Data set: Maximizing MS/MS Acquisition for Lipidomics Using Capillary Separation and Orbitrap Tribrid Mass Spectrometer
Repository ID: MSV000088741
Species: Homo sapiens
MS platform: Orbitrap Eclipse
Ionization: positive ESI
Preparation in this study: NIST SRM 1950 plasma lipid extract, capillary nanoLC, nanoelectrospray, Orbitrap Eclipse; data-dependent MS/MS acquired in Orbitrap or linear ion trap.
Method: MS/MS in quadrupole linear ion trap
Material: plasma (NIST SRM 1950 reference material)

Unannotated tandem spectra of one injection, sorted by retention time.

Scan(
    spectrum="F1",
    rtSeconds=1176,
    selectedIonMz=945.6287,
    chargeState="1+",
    moz=[230.8191,361.1530,361.7480,417.2820,417.8380,455.7411,473.0620,473.4280,473.7490,529.4250,552.5090,587.2870,685.1010,702.6270],
    y=[5,94,6,100,12,8,5,22,12,6,5,7,7,5]
)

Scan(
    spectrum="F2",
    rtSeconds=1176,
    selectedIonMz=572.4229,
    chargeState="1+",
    moz=[83.0730,84.9610,100.0251,123.1140,184.0860,286.2050,361.1271,364.2541,397.1310,417.1811,425.4380,473.3550,516.4260,554.4150],
    y=[11,8,100,9,42,17,20,8,10,25,15,17,14,18]
)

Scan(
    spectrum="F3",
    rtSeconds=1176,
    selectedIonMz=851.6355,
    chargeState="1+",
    moz=[81.0490,123.0780,183.9680,202.1221,284.0780,368.3521,394.3270,402.2910,449.3141,450.2680,568.4171,651.4850,733.8461,751.5010],
    y=[3,16,8,46,7,100,3,7,4,8,3,21,5,3]
)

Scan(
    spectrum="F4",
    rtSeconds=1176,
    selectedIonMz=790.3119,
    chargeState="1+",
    moz=[68.9881,71.0250,83.0800,184.0860,268.3020,294.3210,311.2801,312.3720,490.0990,534.0470,660.1821,674.2250,688.2610,772.2720],
    y=[14,6,16,11,34,45,5,9,100,57,6,5,5,45]
)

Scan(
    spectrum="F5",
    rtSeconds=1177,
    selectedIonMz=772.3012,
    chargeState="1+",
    moz=[69.0340,71.0660,74.0491,83.0230,85.0921,97.1220,126.1080,140.0951,184.0811,268.3240,294.2730,490.0670,534.0850,728.3640],
    y=[17,6,7,17,7,19,3,3,15,28,23,100,39,6]
)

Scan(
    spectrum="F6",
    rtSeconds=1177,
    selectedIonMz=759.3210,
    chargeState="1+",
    moz=[95.0670,184.0941,239.2011,264.2530,282.2031,286.2740,287.2950,299.0471,300.0941,301.1130,355.0720,358.9831,417.1010,743.3260],
    y=[10,100,18,10,69,45,70,27,10,20,10,13,10,24]
)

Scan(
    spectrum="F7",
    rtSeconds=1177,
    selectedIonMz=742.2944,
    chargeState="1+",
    moz=[184.0990,286.2610,287.3000,537.9280],
    y=[3,60,100,3]
)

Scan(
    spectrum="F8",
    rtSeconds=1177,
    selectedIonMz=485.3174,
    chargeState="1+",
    moz=[102.0440,172.0511,202.0920,373.2000,429.2931],
    y=[2,2,2,17,100]
)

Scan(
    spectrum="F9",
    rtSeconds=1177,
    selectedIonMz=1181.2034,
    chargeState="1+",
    moz=[98.0991,112.1411,126.0551,140.1040,165.1230,182.1871,199.1611,225.1540,243.1781,703.2330],
    y=[2,11,13,8,4,100,12,3,10,5]
)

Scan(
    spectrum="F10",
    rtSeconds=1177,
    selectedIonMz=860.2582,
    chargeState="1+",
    moz=[81.0020,83.0930,85.0041,95.0571,109.0660,111.0460,123.0510,151.1230,165.0480,184.0670,221.2260,239.2401,264.1841,282.3150],
    y=[8,5,3,13,14,2,6,2,3,4,8,8,3,100]
)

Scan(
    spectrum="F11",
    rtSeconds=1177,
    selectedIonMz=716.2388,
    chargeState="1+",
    moz=[69.0321,84.0360,97.0491,98.0910,111.0900,212.2011,213.1750,239.1481,385.6610,490.0670,491.0340,511.9550,533.9680,535.0161],
    y=[33,16,18,14,16,23,14,16,19,92,100,17,24,27]
)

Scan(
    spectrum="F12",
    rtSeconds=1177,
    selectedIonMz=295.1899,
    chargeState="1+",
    moz=[57.0171,72.9850,83.0410,91.1080,109.1410,221.1160,225.0040,226.9491,277.0150,295.1870],
    y=[7,21,2,23,2,2,100,15,2,16]
)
